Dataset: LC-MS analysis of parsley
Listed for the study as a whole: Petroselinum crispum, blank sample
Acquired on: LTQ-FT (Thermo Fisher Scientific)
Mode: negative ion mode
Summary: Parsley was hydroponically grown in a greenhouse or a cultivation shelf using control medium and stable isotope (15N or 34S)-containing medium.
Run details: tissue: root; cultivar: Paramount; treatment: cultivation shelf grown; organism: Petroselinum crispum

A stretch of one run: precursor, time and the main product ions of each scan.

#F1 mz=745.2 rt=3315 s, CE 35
peak;m/z;Rel. Int. (%)
1;269.0;51
2;270.1;21
3;431.2;2
4;475.3;14
5;476.3;8
6;545.3;100
7;546.2;81
8;563.2;7
9;564.3;6
10;625.3;2
11;626.2;3

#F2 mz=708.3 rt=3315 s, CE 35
peak;m/z;Rel. Int. (%)
1;210.0;5
2;254.1;17
3;271.9;10
4;288.1;16
5;306.1;55
6;357.4;3
7;401.4;30
8;435.3;35
9;545.1;2
10;579.5;34
11;615.2;6
12;646.3;4
13;664.2;11
14;672.3;4
15;689.2;4
16;690.3;100

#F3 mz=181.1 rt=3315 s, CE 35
peak;m/z;Rel. Int. (%)
1;59.0;5
2;71.0;6
3;72.9;3
4;85.0;4
5;89.0;27
6;101.0;40
7;113.0;11
8;115.0;4
9;118.9;37
10;131.0;15
11;143.0;12
12;149.0;12
13;161.0;8
14;163.1;100

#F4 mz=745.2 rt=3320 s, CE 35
peak;m/z;Rel. Int. (%)
1;269.0;38
2;475.3;9
3;545.2;100
4;563.3;7
5;625.3;3

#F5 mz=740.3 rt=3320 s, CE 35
peak;m/z;Rel. Int. (%)
1;254.1;4
2;272.2;12
3;291.2;2
4;306.2;15
5;546.3;4
6;564.3;100
7;596.3;3
8;622.1;4
9;640.5;4
10;660.4;3
11;678.3;4
12;680.2;7
13;692.5;9
14;696.4;5
15;704.2;25
16;722.2;42

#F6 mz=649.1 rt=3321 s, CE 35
peak;m/z;Rel. Int. (%)
1;254.1;4
2;272.0;6
3;313.2;2
4;376.2;3
5;417.3;7
6;454.5;3
7;462.5;3
8;485.4;3
9;503.3;3
10;528.2;4
11;563.5;3
12;571.7;3
13;595.5;3
14;602.6;6
15;603.4;3
16;605.3;100
17;625.6;3
18;631.5;4

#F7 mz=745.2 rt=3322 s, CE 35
peak;m/z;Rel. Int. (%)
1;269.1;30
2;270.1;21
3;475.2;9
4;476.3;8
5;545.3;52
6;546.3;100
7;563.3;4
8;564.2;9
9;626.3;2
10;702.4;3
11;724.2;2
12;728.3;3

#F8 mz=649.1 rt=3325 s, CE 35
peak;m/z;Rel. Int. (%)
1;210.2;8
2;254.1;9
3;272.1;43
4;375.4;20
5;376.3;5
6;386.2;3
7;417.3;3
8;457.4;4
9;473.5;3
10;519.5;3
11;520.3;3
12;573.2;3
13;599.6;3
14;602.3;6
15;604.7;4
16;605.4;100
17;630.2;7
18;631.2;13

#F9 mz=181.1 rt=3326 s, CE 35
peak;m/z;Rel. Int. (%)
1;59.0;6
2;71.0;4
3;73.0;2
4;84.9;4
5;88.9;29
6;96.9;3
7;100.9;44
8;113.0;9
9;115.0;3
10;118.9;39
11;130.9;16
12;143.0;14
13;149.0;12
14;161.0;7
15;163.0;100

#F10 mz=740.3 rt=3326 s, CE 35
peak;m/z;Rel. Int. (%)
1;254.1;11
2;272.1;12
3;306.1;17
4;432.2;3
5;564.3;100
6;608.8;3
7;624.4;3
8;640.3;3
9;642.5;4
10;678.4;5
11;680.5;4
12;692.4;9
13;695.7;4
14;696.3;9
15;704.3;29
16;708.4;5
17;721.6;7
18;722.3;50

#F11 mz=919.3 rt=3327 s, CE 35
peak;m/z;Rel. Int. (%)
1;314.2;9
2;563.5;13
3;616.4;8
4;683.3;9
5;701.4;10
6;705.2;8
7;722.2;100
8;723.3;12
9;777.8;16
10;806.2;11
11;843.4;17
12;846.1;9
13;861.1;10
14;869.4;10
15;883.1;12
16;891.9;9
17;900.3;57
18;901.2;41

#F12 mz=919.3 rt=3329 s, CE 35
peak;m/z;Rel. Int. (%)
1;559.1;41
2;561.4;40
3;573.3;24
4;702.4;25
5;721.6;100
6;785.6;25
7;798.9;25
8;800.3;29
9;843.3;31
10;861.5;43
11;873.0;49
12;874.6;65
13;875.4;56
14;878.2;53
15;889.4;58
16;890.7;37
17;900.4;77
18;901.3;92

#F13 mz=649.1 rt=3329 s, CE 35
peak;m/z;Rel. Int. (%)
1;254.2;6
2;272.1;50
3;273.2;5
4;313.2;4
5;375.3;52
6;376.4;12
7;479.4;5
8;480.3;7
9;481.3;7
10;485.3;5
11;486.4;4
12;491.4;3
13;602.8;3
14;603.5;3
15;605.3;100
16;627.5;10
17;630.2;8
18;631.0;8

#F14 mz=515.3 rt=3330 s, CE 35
peak;m/z;Rel. Int. (%)
1;178.0;12
2;218.2;9
3;250.1;10
4;311.3;15
5;327.3;34
6;343.3;13
7;354.3;48
8;370.4;14
9;386.4;40
10;396.3;40
11;398.5;8
12;414.4;42
13;422.5;7
14;429.5;12
15;439.4;100
16;456.4;30
17;471.4;50
18;497.4;56

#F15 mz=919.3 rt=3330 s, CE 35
peak;m/z;Rel. Int. (%)
1;363.3;26
2;418.4;19
3;434.2;42
4;486.3;23
5;560.1;23
6;561.1;26
7;612.3;51
8;621.4;37
9;705.0;27
10;723.5;45
11;846.5;31
12;858.2;41
13;862.4;33
14;873.4;74
15;875.3;67
16;876.4;31
17;901.4;100
18;902.4;49

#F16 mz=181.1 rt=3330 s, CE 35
peak;m/z;Rel. Int. (%)
1;59.0;4
2;71.0;7
3;73.0;3
4;85.0;4
5;86.9;2
6;88.9;33
7;100.9;43
8;113.0;11
9;115.0;4
10;118.9;35
11;131.0;14
12;143.1;13
13;148.9;10
14;161.0;7
15;163.0;100

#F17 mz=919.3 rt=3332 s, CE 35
peak;m/z;Rel. Int. (%)
1;415.2;10
2;501.3;12
3;519.0;9
4;544.6;8
5;612.3;20
6;616.4;9
7;621.5;8
8;722.2;15
9;723.6;10
10;733.4;8
11;783.5;10
12;799.3;9
13;837.7;8
14;843.5;22
15;870.6;14
16;889.5;9
17;901.1;100
18;901.7;16

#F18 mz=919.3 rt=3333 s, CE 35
peak;m/z;Rel. Int. (%)
1;361.3;17
2;501.9;21
3;589.5;15
4;675.8;40
5;694.8;22
6;727.5;15
7;777.1;17
8;805.6;15
9;816.2;19
10;824.4;49
11;840.3;31
12;844.3;24
13;862.2;39
14;873.7;42
15;883.5;22
16;884.3;28
17;901.5;47
18;902.4;100

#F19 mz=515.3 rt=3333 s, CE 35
peak;m/z;Rel. Int. (%)
1;177.2;9
2;178.1;21
3;219.1;8
4;250.2;9
5;260.3;9
6;311.4;14
7;327.3;33
8;343.2;12
9;354.3;32
10;370.4;9
11;380.3;9
12;386.2;36
13;396.3;25
14;414.4;32
15;439.3;100
16;456.4;13
17;471.5;47
18;497.5;50

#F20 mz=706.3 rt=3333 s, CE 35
peak;m/z;Rel. Int. (%)
1;210.2;3
2;254.1;6
3;272.1;6
4;288.1;8
5;306.2;100
6;389.4;2
7;399.2;2
8;433.3;5
9;529.4;4
10;577.0;2
11;661.5;8
12;662.4;6
13;688.2;9

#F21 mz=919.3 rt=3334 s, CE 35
peak;m/z;Rel. Int. (%)
1;360.1;12
2;472.1;12
3;611.4;12
4;676.9;20
5;713.5;10
6;715.1;10
7;725.6;38
8;753.4;15
9;783.4;37
10;800.0;16
11;845.5;11
12;847.6;20
13;859.1;15
14;868.4;9
15;877.0;100
16;889.6;20
17;891.2;12
18;903.3;56

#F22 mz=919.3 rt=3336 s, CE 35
peak;m/z;Rel. Int. (%)
1;434.3;15
2;497.5;19
3;507.1;15
4;561.9;23
5;620.1;11
6;642.9;14
7;687.1;14
8;723.6;11
9;746.5;12
10;758.4;12
11;776.5;18
12;800.0;17
13;803.0;26
14;843.7;11
15;858.5;24
16;876.3;21
17;890.3;20
18;902.4;100

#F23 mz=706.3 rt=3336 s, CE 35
peak;m/z;Rel. Int. (%)
1;254.1;11
2;272.2;8
3;288.1;8
4;306.1;100
5;389.3;5
6;433.2;7
7;577.4;2
8;661.4;11
9;662.5;10
10;688.3;8

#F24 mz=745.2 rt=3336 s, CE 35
peak;m/z;Rel. Int. (%)
1;269.1;48
2;270.1;25
3;475.2;10
4;476.3;8
5;545.2;74
6;546.3;100
7;563.2;18
8;564.3;18
9;626.5;3
10;701.5;2
11;702.5;4
12;728.4;6

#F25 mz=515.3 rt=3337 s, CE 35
peak;m/z;Rel. Int. (%)
1;177.0;8
2;178.2;11
3;218.3;12
4;250.1;9
5;311.4;11
6;327.2;35
7;343.4;12
8;354.4;30
9;380.3;10
10;386.4;25
11;396.3;30
12;414.2;32
13;422.4;9
14;429.4;14
15;439.5;100
16;456.3;16
17;471.4;50
18;497.4;39

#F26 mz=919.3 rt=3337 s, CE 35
peak;m/z;Rel. Int. (%)
1;271.2;32
2;328.0;19
3;367.3;63
4;500.3;35
5;543.5;19
6;544.6;19
7;547.3;51
8;551.3;29
9;561.2;32
10;576.4;26
11;661.8;39
12;827.7;48
13;860.9;23
14;861.6;25
15;877.0;100
16;877.6;56
17;901.4;38
18;903.4;31

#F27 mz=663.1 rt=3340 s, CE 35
peak;m/z;Rel. Int. (%)
1;389.3;16
2;390.4;3
3;415.2;2
4;577.2;33
5;619.2;100
6;645.3;2

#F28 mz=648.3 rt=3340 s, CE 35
peak;m/z;Rel. Int. (%)
1;204.0;2
2;210.1;4
3;254.1;15
4;272.2;100
5;306.2;4
6;375.4;42
7;479.2;4
8;480.3;15
9;586.4;3
10;602.3;3
11;604.3;3
12;630.2;6

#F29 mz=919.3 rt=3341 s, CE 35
peak;m/z;Rel. Int. (%)
1;355.2;37
2;364.3;24
3;367.1;52
4;403.4;33
5;487.4;32
6;504.7;39
7;629.5;55
8;649.8;28
9;671.6;30
10;737.2;26
11;799.6;25
12;843.5;30
13;847.1;27
14;876.6;60
15;877.4;27
16;888.9;27
17;891.2;35
18;903.0;100

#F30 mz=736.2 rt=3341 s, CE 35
peak;m/z;Rel. Int. (%)
1;452.3;3
2;482.4;4
3;516.4;8
4;542.2;13
5;560.2;100
6;574.3;15
7;592.4;19
8;612.3;4
9;630.4;4
10;644.4;3
11;656.4;16
12;674.3;24
13;676.3;4
14;688.3;3
15;692.0;4
16;692.7;5
17;700.3;22
18;718.2;36

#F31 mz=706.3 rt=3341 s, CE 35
peak;m/z;Rel. Int. (%)
1;254.2;10
2;272.1;6
3;288.2;5
4;306.1;100
5;389.2;4
6;433.2;11
7;466.4;2
8;564.2;2
9;620.4;3
10;660.2;3
11;661.5;7
12;662.5;5
13;684.5;5
14;688.3;12

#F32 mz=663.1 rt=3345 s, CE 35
peak;m/z;Rel. Int. (%)
1;389.3;47
2;390.3;9
3;577.2;41
4;619.2;100
5;645.3;3

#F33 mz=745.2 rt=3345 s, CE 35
peak;m/z;Rel. Int. (%)
1;269.1;41
2;475.2;11
3;545.3;100
4;563.3;20
5;625.2;2
6;701.3;11
7;727.4;4

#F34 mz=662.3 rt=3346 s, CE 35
peak;m/z;Rel. Int. (%)
1;389.3;100
2;617.4;3
3;618.3;2
4;644.2;5

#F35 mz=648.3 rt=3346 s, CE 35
peak;m/z;Rel. Int. (%)
1;210.0;6
2;254.0;25
3;272.1;100
4;306.1;5
5;375.2;23
6;479.5;3
7;480.3;6
8;519.1;3
9;530.5;2
10;602.3;7
11;604.2;6
12;612.2;4
13;625.4;3
14;628.2;2
15;630.3;8

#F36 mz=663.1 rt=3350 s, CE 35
peak;m/z;Rel. Int. (%)
1;389.3;57
2;390.3;12
3;415.2;3
4;577.3;37
5;619.2;100
6;644.3;3
7;645.3;2

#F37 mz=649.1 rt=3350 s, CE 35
peak;m/z;Rel. Int. (%)
1;254.2;11
2;272.1;62
3;273.2;4
4;306.3;6
5;313.0;7
6;375.4;13
7;379.4;3
8;441.5;5
9;468.0;3
10;479.9;4
11;517.0;6
12;569.1;3
13;571.5;3
14;588.8;5
15;603.1;8
16;604.8;41
17;605.4;100
18;630.5;6

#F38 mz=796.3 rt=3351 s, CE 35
peak;m/z;Rel. Int. (%)
1;254.2;6
2;288.2;5
3;306.2;6
4;323.2;7
5;375.1;14
6;452.2;9
7;486.3;16
8;504.2;29
9;520.2;7
10;538.4;11
11;667.4;28
12;734.4;12
13;744.2;9
14;752.5;16
15;760.1;7
16;762.4;7
17;777.2;11
18;778.3;100

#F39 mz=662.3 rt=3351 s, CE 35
peak;m/z;Rel. Int. (%)
1;389.3;100
2;619.3;3
3;644.4;4

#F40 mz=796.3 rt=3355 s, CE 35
peak;m/z;Rel. Int. (%)
1;254.0;7
2;323.2;4
3;375.3;11
4;452.2;12
5;470.1;6
6;486.2;14
7;504.3;28
8;520.2;5
9;538.3;10
10;598.3;5
11;667.3;30
12;734.5;7
13;744.3;7
14;752.4;10
15;760.3;5
16;762.4;8
17;777.2;6
18;778.3;100

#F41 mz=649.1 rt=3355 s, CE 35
peak;m/z;Rel. Int. (%)
1;254.3;5
2;272.1;20
3;306.3;4
4;375.4;14
5;376.3;3
6;452.4;3
7;493.7;4
8;533.3;4
9;564.4;3
10;602.8;5
11;603.6;6
12;604.7;19
13;605.3;100
14;612.4;4
15;613.3;4
16;619.6;4
17;629.1;5
18;631.4;4

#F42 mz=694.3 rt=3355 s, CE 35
peak;m/z;Rel. Int. (%)
1;210.1;2
2;254.2;15
3;272.2;23
4;386.5;2
5;387.4;3
6;418.3;7
7;421.4;28
8;455.4;3
9;462.2;16
10;487.4;2
11;531.3;45
12;565.3;100
13;650.2;3
14;676.4;22

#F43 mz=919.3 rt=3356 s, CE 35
peak;m/z;Rel. Int. (%)
1;501.4;31
2;503.4;19
3;563.4;54
4;565.2;29
5;607.2;33
6;661.7;21
7;723.3;25
8;757.4;23
9;807.0;25
10;827.0;37
11;854.3;47
12;857.5;26
13;874.3;26
14;875.3;85
15;886.3;17
16;900.7;100
17;901.4;85
18;907.0;31

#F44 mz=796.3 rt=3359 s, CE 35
peak;m/z;Rel. Int. (%)
1;254.1;5
2;288.1;7
3;323.2;5
4;375.2;12
5;408.3;6
6;452.3;9
7;486.2;14
8;504.2;25
9;520.3;5
10;538.3;12
11;598.5;6
12;667.4;27
13;734.4;7
14;744.2;11
15;752.3;9
16;760.2;7
17;762.4;6
18;778.3;100

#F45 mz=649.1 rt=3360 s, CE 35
peak;m/z;Rel. Int. (%)
1;254.1;8
2;272.2;45
3;273.4;4
4;307.2;3
5;313.2;3
6;375.4;6
7;475.3;3
8;529.5;3
9;533.3;3
10;562.2;4
11;593.5;4
12;602.9;6
13;603.9;9
14;605.3;100
15;620.6;3
16;627.8;3
17;630.4;7
18;631.3;4

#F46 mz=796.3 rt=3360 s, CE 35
peak;m/z;Rel. Int. (%)
1;288.3;6
2;323.1;8
3;375.3;13
4;452.2;9
5;470.4;6
6;486.2;14
7;504.2;28
8;538.2;14
9;598.3;6
10;667.3;35
11;668.4;10
12;734.3;9
13;744.3;9
14;752.4;10
15;760.3;6
16;762.4;7
17;778.3;100
18;779.4;40

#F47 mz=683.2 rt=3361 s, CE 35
peak;m/z;Rel. Int. (%)
1;210.2;7
2;254.2;38
3;265.2;5
4;272.1;56
5;289.2;6
6;304.1;5
7;306.1;10
8;410.2;26
9;484.3;8
10;503.4;5
11;518.3;34
12;554.3;73
13;555.2;4
14;562.2;16
15;596.3;9
16;638.4;7
17;639.4;13
18;665.3;100

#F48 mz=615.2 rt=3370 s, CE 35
peak;m/z;Rel. Int. (%)
1;306.1;12
2;307.1;19
3;325.2;11
4;349.2;5
5;367.2;2
6;389.3;7
7;425.3;13
8;427.3;35
9;451.2;20
10;453.2;4
11;469.2;100
12;471.2;100
13;509.4;13
14;513.3;30
15;553.2;25
16;571.3;8
17;592.7;4
18;596.4;3

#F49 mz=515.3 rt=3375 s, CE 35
peak;m/z;Rel. Int. (%)
1;178.1;10
2;218.2;10
3;250.1;11
4;311.4;9
5;327.4;25
6;343.4;17
7;354.3;30
8;370.4;13
9;380.4;9
10;386.3;17
11;396.4;25
12;412.3;5
13;414.4;31
14;429.3;14
15;439.5;100
16;456.4;14
17;471.4;73
18;497.5;32

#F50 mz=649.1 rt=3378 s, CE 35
peak;m/z;Rel. Int. (%)
1;222.1;2
2;237.1;5
3;299.2;17
4;399.2;100
5;431.3;18
6;607.3;3
7;621.2;2

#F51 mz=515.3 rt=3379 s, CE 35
peak;m/z;Rel. Int. (%)
1;178.0;7
2;218.2;9
3;250.2;12
4;260.3;6
5;311.3;8
6;327.3;28
7;343.4;10
8;354.3;21
9;370.5;7
10;380.3;12
11;386.4;14
12;396.5;15
13;414.2;39
14;429.0;9
15;439.5;100
16;456.5;14
17;471.3;64
18;497.4;37

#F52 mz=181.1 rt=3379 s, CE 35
peak;m/z;Rel. Int. (%)
1;59.0;4
2;71.0;4
3;72.9;3
4;84.9;5
5;89.0;31
6;100.9;38
7;113.0;12
8;114.9;3
9;118.9;34
10;130.9;15
11;143.0;11
12;149.0;9
13;161.0;7
14;163.1;100

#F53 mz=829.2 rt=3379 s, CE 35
peak;m/z;Rel. Int. (%)
1;470.4;4
2;503.0;5
3;504.3;5
4;505.4;4
5;506.4;6
6;538.4;24
7;539.6;3
8;563.7;8
9;712.4;4
10;730.3;4
11;766.5;7
12;767.3;4
13;782.8;4
14;784.1;11
15;785.3;100
16;792.7;9
17;810.3;17
18;811.0;12

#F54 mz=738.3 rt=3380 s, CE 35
peak;m/z;Rel. Int. (%)
1;272.1;9
2;304.1;7
3;306.1;38
4;329.4;12
5;431.2;12
6;465.2;6
7;544.3;7
8;562.3;35
9;620.2;26
10;652.1;6
11;658.3;12
12;676.2;13
13;678.3;58
14;690.1;9
15;694.2;21
16;702.4;32
17;708.4;19
18;720.3;100

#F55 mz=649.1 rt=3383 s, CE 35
peak;m/z;Rel. Int. (%)
1;272.2;3
2;311.2;3
3;313.1;3
4;318.3;3
5;366.0;2
6;375.5;10
7;376.2;4
8;386.1;3
9;397.4;2
10;410.1;5
11;486.1;3
12;501.2;5
13;519.9;6
14;605.3;100
15;618.7;5
16;626.8;4
17;630.7;8
18;631.4;9

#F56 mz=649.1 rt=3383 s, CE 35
peak;m/z;Rel. Int. (%)
1;222.0;3
2;237.0;6
3;299.3;11
4;399.1;100
5;431.2;14
6;607.3;4

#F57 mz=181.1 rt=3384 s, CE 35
peak;m/z;Rel. Int. (%)
1;58.9;7
2;71.0;5
3;84.9;6
4;86.9;3
5;89.0;30
6;97.0;3
7;100.9;41
8;113.1;12
9;115.0;5
10;118.9;38
11;131.0;19
12;142.9;13
13;148.9;10
14;161.0;11
15;163.0;100

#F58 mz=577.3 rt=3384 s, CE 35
peak;m/z;Rel. Int. (%)
1;239.2;2
2;253.0;3
3;329.2;2
4;373.1;7
5;383.2;2
6;403.2;3
7;418.2;2
8;439.1;2
9;515.4;8
10;517.4;3
11;531.3;100
12;557.3;3
13;559.5;5

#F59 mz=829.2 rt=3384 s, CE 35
peak;m/z;Rel. Int. (%)
1;392.6;4
2;504.2;9
3;505.4;5
4;537.5;4
5;538.2;10
6;552.3;6
7;583.3;4
8;615.3;5
9;742.0;4
10;758.8;13
11;766.4;9
12;769.1;5
13;778.3;5
14;784.8;21
15;785.4;100
16;792.4;4
17;810.3;9
18;811.2;9

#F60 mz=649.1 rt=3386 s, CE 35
peak;m/z;Rel. Int. (%)
1;254.1;2
2;272.1;4
3;313.2;3
4;327.3;2
5;375.2;7
6;376.4;2
7;417.2;2
8;473.2;4
9;501.3;3
10;561.3;3
11;562.4;2
12;602.7;4
13;605.2;100
14;626.7;3
15;630.4;4
16;631.2;5
17;640.8;2

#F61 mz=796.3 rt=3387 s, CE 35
peak;m/z;Rel. Int. (%)
1;254.0;6
2;306.1;9
3;323.1;9
4;375.2;31
5;390.2;6
6;417.3;5
7;442.2;7
8;452.3;16
9;470.3;12
10;486.2;42
11;504.2;100
12;520.1;7
13;538.2;22
14;667.3;10
15;744.3;23
16;751.3;22
17;762.4;16
18;778.3;41

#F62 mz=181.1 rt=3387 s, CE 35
peak;m/z;Rel. Int. (%)
1;59.0;3
2;70.9;6
3;72.9;3
4;85.0;4
5;87.0;4
6;88.9;27
7;101.0;39
8;112.9;10
9;114.9;4
10;118.9;37
11;130.9;18
12;143.0;12
13;149.1;7
14;161.0;8
15;163.0;100

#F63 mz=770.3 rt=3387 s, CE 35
peak;m/z;Rel. Int. (%)
1;306.2;55
2;431.1;13
3;457.4;6
4;497.3;3
5;545.4;5
6;546.3;4
7;594.3;3
8;623.9;3
9;676.4;9
10;678.3;19
11;694.2;9
12;702.5;7
13;708.3;13
14;720.2;35
15;726.4;6
16;734.4;8
17;738.3;100
18;752.4;11

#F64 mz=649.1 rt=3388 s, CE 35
peak;m/z;Rel. Int. (%)
1;237.0;4
2;285.2;3
3;299.2;12
4;399.2;100
5;431.1;13
6;588.6;2
7;607.2;3
8;633.4;2

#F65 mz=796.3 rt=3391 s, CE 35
peak;m/z;Rel. Int. (%)
1;254.1;6
2;288.2;6
3;323.3;11
4;341.3;8
5;375.2;34
6;408.3;9
7;417.2;5
8;442.2;8
9;452.3;13
10;470.2;11
11;486.2;37
12;504.2;100
13;520.2;8
14;538.3;22
15;667.3;12
16;744.4;21
17;762.4;25
18;778.3;52

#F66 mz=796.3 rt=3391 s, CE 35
peak;m/z;Rel. Int. (%)
1;306.3;6
2;323.2;8
3;375.3;38
4;442.3;7
5;452.3;13
6;470.3;9
7;486.2;36
8;487.2;9
9;504.2;100
10;505.3;20
11;538.3;20
12;539.2;6
13;667.4;9
14;744.4;13
15;762.4;20
16;763.4;7
17;778.3;49
18;779.4;12

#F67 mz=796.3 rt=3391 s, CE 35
peak;m/z;Rel. Int. (%)
1;375.1;41
2;376.2;27
3;453.3;11
4;470.2;13
5;486.1;38
6;487.3;39
7;488.3;12
8;504.3;97
9;505.2;100
10;506.2;32
11;538.2;23
12;539.2;17
13;668.3;12
14;745.4;21
15;763.3;27
16;764.4;12
17;779.3;66
18;780.4;36

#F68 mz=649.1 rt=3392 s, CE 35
peak;m/z;Rel. Int. (%)
1;254.2;4
2;313.4;4
3;375.3;7
4;417.4;3
5;433.3;3
6;470.5;4
7;473.4;3
8;479.5;3
9;531.4;3
10;561.1;4
11;564.6;3
12;566.4;5
13;603.2;3
14;605.2;100
15;617.4;5
16;619.1;4
17;630.6;8
18;631.3;4

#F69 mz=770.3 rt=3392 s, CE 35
peak;m/z;Rel. Int. (%)
1;272.1;4
2;306.2;54
3;431.3;19
4;497.4;5
5;545.1;4
6;594.4;8
7;652.3;4
8;676.3;7
9;678.2;23
10;694.3;13
11;702.1;7
12;708.4;13
13;720.2;38
14;720.8;4
15;726.2;6
16;734.3;8
17;738.3;100
18;752.3;9

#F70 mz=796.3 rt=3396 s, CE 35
peak;m/z;Rel. Int. (%)
1;254.2;4
2;288.1;6
3;323.2;6
4;341.2;5
5;375.2;31
6;390.3;4
7;442.2;8
8;452.1;10
9;468.3;4
10;470.4;12
11;486.2;29
12;504.2;100
13;520.3;5
14;538.3;21
15;667.4;9
16;744.3;16
17;762.4;16
18;778.4;48

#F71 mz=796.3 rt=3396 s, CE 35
peak;m/z;Rel. Int. (%)
1;254.1;6
2;288.2;6
3;323.2;8
4;375.2;33
5;442.3;5
6;452.2;11
7;470.3;7
8;486.2;36
9;487.3;7
10;504.2;100
11;505.3;18
12;538.2;22
13;667.3;10
14;744.3;14
15;762.4;16
16;763.5;6
17;778.3;34
18;779.3;14

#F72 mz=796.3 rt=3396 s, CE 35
peak;m/z;Rel. Int. (%)
1;323.1;16
2;375.2;28
3;376.2;22
4;377.3;18
5;486.2;34
6;487.2;34
7;488.3;15
8;504.2;86
9;505.3;100
10;506.3;46
11;538.2;22
12;539.3;16
13;540.3;15
14;745.4;18
15;763.4;27
16;764.5;18
17;779.3;57
18;780.3;51

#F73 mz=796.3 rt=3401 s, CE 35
peak;m/z;Rel. Int. (%)
1;288.1;6
2;306.2;6
3;323.1;8
4;375.2;33
5;442.3;6
6;452.3;12
7;470.3;7
8;486.2;38
9;487.3;8
10;504.3;100
11;505.3;14
12;538.2;18
13;667.3;11
14;744.4;15
15;762.4;15
16;763.4;6
17;778.3;44
18;779.3;13

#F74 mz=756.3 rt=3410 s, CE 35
peak;m/z;Rel. Int. (%)
1;272.1;7
2;289.1;3
3;304.1;13
4;306.2;12
5;403.2;5
6;451.2;12
7;483.4;6
8;545.2;11
9;546.2;8
10;580.3;98
11;594.5;3
12;638.4;5
13;708.2;9
14;711.3;5
15;712.3;8
16;720.3;64
17;726.0;3
18;738.2;100
